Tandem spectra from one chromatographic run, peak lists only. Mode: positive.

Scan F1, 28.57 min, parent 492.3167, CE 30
59.0603 10000 | 74.0968 9087 | 146.7084 7529

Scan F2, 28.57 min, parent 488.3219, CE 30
59.0604 5317 | 88.1121 10000 | 95.0856 4568 | 123.0805 5127 | 190.1237 4214

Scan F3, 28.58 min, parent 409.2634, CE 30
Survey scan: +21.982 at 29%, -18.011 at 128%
85.8869 10000 | 142.0973 9097 | 165.1849 8901 | 397.2965 8931

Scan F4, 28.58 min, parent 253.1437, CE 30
51.9375 7915 | 64.9060 9634 | 71.9855 7627 | 77.0481 8169 | 97.0143 8403 | 112.9443 7979 | 129.9457 8315 | 135.1159 9233 | 146.8586 9561 | 159.8946 7671 | 165.1643 7607 | 174.9323 8643 | 194.7792 10000 | 199.8289 7363 | 202.9072 8003 | 219.9066 8623 | 228.1785 7954 | 237.8312 8340

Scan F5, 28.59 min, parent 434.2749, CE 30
74.0963 10000 | 88.1121 9663 | 97.0648 4954 | 123.0805 4417 | 164.1544 3528 | 263.2292 3335

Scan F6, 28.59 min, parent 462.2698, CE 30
88.1121 10000 | 97.0647 7065 | 102.1272 7085 | 123.0808 4810

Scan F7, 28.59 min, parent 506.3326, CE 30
88.1121 10000 | 99.0439 5332 | 123.0798 3679 | 189.7787 3342

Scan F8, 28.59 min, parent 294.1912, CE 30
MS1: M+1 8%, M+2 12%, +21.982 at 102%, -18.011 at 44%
52.2039 9634 | 57.1019 8730 | 84.2008 9375 | 99.3450 8960 | 114.3751 10000 | 163.6907 9463 | 284.5720 9985

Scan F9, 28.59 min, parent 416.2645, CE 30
59.0605 5127 | 73.0959 4963 | 81.0339 4783 | 88.1121 10000 | 101.0593 5640

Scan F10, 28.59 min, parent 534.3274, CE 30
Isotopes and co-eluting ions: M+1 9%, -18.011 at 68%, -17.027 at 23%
88.1118 10000 | 97.0654 8838 | 378.0138 6040 | 390.8224 6626 | 397.6809 7720 | 445.6608 5708 | 511.4498 6543

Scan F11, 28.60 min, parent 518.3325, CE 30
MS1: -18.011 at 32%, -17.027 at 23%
59.3405 4517 | 61.1454 4658 | 62.3050 4553 | 73.8670 5464 | 88.1122 10000 | 95.7050 4968 | 105.3723 5176 | 125.9656 4863 | 161.3235 4646

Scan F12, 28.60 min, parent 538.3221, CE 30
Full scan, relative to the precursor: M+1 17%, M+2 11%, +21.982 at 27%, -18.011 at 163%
100.5407 10000 | 298.6372 8101

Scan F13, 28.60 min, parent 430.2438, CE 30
88.1120 10000 | 123.8384 3535 | 240.8601 2930 | 398.2950 3132

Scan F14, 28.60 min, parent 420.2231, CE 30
88.1121 8516 | 99.0439 8276 | 101.0599 9517 | 109.0640 7251 | 123.0804 10000 | 273.1677 6953

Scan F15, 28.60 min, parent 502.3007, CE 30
88.1122 10000 | 98.9114 4009 | 102.9113 4375 | 215.2685 5151 | 243.8342 4231 | 266.1812 3872 | 324.2033 4731

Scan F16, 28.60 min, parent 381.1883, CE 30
302.5797 5566 | 381.1884 10000

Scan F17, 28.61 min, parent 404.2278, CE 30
74.0964 4287 | 88.1119 10000 | 99.0433 3960 | 115.0753 4258 | 162.9412 2991 | 169.0860 3992 | 291.1143 2810

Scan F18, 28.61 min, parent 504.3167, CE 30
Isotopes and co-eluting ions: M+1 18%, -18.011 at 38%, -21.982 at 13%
88.1118 10000 | 123.0803 4587 | 354.2568 3958 | 375.9824 3984

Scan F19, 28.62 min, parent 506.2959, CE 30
74.0961 5015 | 88.1120 10000 | 97.0649 8501 | 99.0441 6963 | 111.0795 5708 | 206.7982 5376 | 353.4172 4768

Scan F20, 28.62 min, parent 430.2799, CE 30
53.1071 2900 | 88.1119 10000 | 107.5076 3181 | 194.5062 3057 | 264.3842 4036

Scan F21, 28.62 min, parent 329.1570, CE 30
60.7622 10000 | 70.0308 7656 | 74.4691 7988 | 87.2934 8003 | 100.4006 8589 | 329.1583 9961

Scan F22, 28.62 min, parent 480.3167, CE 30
57.8129 8345 | 66.3714 8901 | 106.3412 8442 | 113.7708 10000 | 127.2650 8340 | 357.6425 8574 | 379.9624 8188 | 443.4525 8394

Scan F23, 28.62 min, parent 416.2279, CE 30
59.0328 3420 | 88.1124 10000 | 151.1087 3445 | 203.2038 4678 | 346.7195 4163

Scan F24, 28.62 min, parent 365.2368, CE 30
80.9473 6240 | 98.0492 5654 | 104.9920 10000 | 109.0643 5830

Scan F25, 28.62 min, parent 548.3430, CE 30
59.0606 5625 | 71.5511 6187 | 86.7114 6206 | 88.1121 10000 | 182.2882 7280

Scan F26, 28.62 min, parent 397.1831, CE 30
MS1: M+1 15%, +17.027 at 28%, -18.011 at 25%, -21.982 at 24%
69.5957 8647 | 119.6031 9609 | 123.7790 10000 | 180.5245 9077 | 206.3456 8657 | 209.0764 9668 | 211.6267 9072

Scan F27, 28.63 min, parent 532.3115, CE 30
88.1119 10000 | 88.5552 5405 | 170.4850 5537 | 200.0507 5332 | 265.7982 5850

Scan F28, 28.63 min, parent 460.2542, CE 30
64.0761 6997 | 74.0964 9312 | 88.1120 10000 | 97.0649 8335 | 208.7837 7681 | 347.4104 7876

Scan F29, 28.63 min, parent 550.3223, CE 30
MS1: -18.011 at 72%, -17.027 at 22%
88.1124 10000 | 97.0652 8374 | 97.8521 8086 | 113.0597 8901

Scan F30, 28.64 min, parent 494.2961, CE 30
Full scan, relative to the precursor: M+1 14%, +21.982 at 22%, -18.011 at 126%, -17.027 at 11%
61.9617 8804 | 88.1118 10000 | 101.0591 8501 | 349.1413 7686 | 388.0458 7500

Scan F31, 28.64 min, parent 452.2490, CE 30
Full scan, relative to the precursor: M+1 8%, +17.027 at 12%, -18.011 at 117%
291.9334 8931 | 295.7568 8608 | 313.1982 10000 | 324.7086 9028

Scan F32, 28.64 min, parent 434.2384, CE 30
74.0967 5874 | 76.9273 3115 | 88.1121 10000 | 97.0649 2930 | 98.9902 3389 | 99.0440 4404 | 113.0595 3000 | 169.0868 3582

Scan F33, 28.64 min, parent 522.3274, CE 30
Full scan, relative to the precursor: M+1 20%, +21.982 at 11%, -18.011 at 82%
88.1122 10000 | 194.8251 6919 | 298.6138 6572 | 445.9760 6362

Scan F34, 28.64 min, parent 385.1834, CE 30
59.0725 7085 | 97.0648 7642 | 109.0647 10000 | 200.2060 6729

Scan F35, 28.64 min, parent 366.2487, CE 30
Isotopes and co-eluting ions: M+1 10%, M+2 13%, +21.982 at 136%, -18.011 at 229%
70.0119 9697 | 72.4183 10000 | 97.5275 9839 | 108.4693 8433 | 116.1684 8237 | 206.3443 8857

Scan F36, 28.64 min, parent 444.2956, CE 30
51.9662 5361 | 75.9121 4890 | 88.1119 10000 | 102.1279 5679 | 113.0610 5381 | 130.8421 5703

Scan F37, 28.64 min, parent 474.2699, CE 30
88.1124 10000 | 303.7324 3623 | 392.7803 3623 | 396.7905 3245 | 447.3911 3306

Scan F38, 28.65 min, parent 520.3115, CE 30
88.1119 10000 | 97.0645 4304 | 99.0441 4126 | 182.1534 3772

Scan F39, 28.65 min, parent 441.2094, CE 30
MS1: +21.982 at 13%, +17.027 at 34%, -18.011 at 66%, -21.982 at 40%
50.5668 7515 | 63.3499 9531 | 65.8004 7676 | 75.5638 10000 | 102.8641 8257 | 157.2678 8228 | 158.1725 8057 | 320.4044 8140

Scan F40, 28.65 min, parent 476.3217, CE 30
88.1118 10000 | 99.0449 5757 | 123.0805 5156 | 377.8562 5420

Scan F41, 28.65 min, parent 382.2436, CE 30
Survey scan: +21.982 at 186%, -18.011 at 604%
64.9644 7803 | 110.4819 7612 | 117.5137 7217 | 122.8446 10000 | 362.4724 7905

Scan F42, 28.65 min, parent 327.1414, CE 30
55.2727 10000 | 73.7953 9077

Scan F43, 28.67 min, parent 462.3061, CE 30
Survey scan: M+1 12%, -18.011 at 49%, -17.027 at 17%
59.0603 4524 | 79.0011 2842 | 80.0645 3101 | 84.9891 3076 | 88.1119 10000 | 99.0439 3691 | 409.9066 3313 | 453.1289 3374

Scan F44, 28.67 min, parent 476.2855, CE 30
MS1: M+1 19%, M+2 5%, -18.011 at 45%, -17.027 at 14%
74.0964 10000 | 82.9929 7793 | 88.1119 9014 | 203.1954 7231

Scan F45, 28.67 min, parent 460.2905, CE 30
55.0328 5190 | 88.1120 8398 | 119.0853 10000 | 161.1274 4470 | 174.0617 4775

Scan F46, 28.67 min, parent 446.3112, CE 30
56.5016 2979 | 62.2341 2786 | 84.1472 2864 | 88.1119 10000 | 102.1276 3586 | 115.2042 3025 | 318.0527 3135

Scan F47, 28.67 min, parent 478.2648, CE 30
74.0029 5996 | 76.0682 6147 | 88.1117 6670 | 97.0644 9189 | 99.0437 10000 | 107.0556 6182 | 424.0483 6440

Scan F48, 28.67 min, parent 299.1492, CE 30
61.9251 7344 | 68.0208 7241 | 77.1049 7896 | 77.9487 7861 | 99.0700 7222 | 111.0099 7588 | 120.1065 7778 | 131.9918 7578 | 145.8120 7549 | 158.9803 7236 | 196.1772 8037 | 222.1194 7744 | 257.2201 7769 | 271.2681 7178 | 273.8272 10000 | 274.9123 7905 | 293.1260 7983 | 299.1505 8022

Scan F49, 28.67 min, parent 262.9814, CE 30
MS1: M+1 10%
50.6590 1851 | 78.7078 1578 | 104.9921 10000 | 127.0753 2183 | 219.2819 1770

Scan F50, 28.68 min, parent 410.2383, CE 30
58.0043 5674 | 97.0646 10000 | 151.8140 5723 | 194.2398 5566 | 198.7802 6348 | 312.0152 6733 | 355.8563 6182

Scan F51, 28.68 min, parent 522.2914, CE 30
63.0338 5933 | 88.1123 10000 | 142.9863 6104 | 460.8221 7656

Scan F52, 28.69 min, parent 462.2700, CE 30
59.9382 4824 | 77.0076 4807 | 88.1119 10000 | 102.1281 5327 | 123.0805 6372 | 124.8640 5161 | 169.0874 5571 | 220.7747 4624

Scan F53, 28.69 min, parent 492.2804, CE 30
88.1120 9072 | 97.0645 10000 | 211.0954 6641 | 318.3697 6787

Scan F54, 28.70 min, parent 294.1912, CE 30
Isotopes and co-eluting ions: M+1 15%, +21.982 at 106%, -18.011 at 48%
52.7925 8408 | 56.7686 8521 | 66.5430 8550 | 100.5142 8999 | 102.2368 8911 | 175.0607 8452 | 217.7840 10000

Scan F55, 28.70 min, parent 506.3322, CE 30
74.0961 5879 | 88.1121 10000 | 99.0439 3474 | 217.1653 3440

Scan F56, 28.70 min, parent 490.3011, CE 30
59.2481 6611 | 66.7304 5430 | 74.0965 8696 | 82.6385 5771 | 88.1118 10000 | 107.2565 5371 | 137.2806 5938 | 159.1717 5869 | 337.6418 7378

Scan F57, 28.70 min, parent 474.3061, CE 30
62.0089 2971 | 74.0965 3857 | 88.1119 10000 | 97.0644 4060 | 97.8712 3276 | 307.0904 3342 | 362.1960 4106 | 409.9052 3174

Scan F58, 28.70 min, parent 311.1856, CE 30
62.4546 9490 | 73.9157 9236 | 74.8285 9644 | 78.7886 10000 | 122.2035 9873 | 138.5690 9098 | 141.5996 9475 | 151.0303 9639 | 225.7150 8997

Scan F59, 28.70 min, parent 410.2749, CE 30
59.6629 8301 | 60.7793 9731 | 137.0333 8027 | 173.4782 10000 | 228.0742 7969 | 260.9326 7905

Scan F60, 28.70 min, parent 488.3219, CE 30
59.0604 6094 | 88.1123 10000 | 97.0652 6475 | 477.3927 6084

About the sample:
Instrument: Thermo Orbitrap ID-X Tribrid
Sample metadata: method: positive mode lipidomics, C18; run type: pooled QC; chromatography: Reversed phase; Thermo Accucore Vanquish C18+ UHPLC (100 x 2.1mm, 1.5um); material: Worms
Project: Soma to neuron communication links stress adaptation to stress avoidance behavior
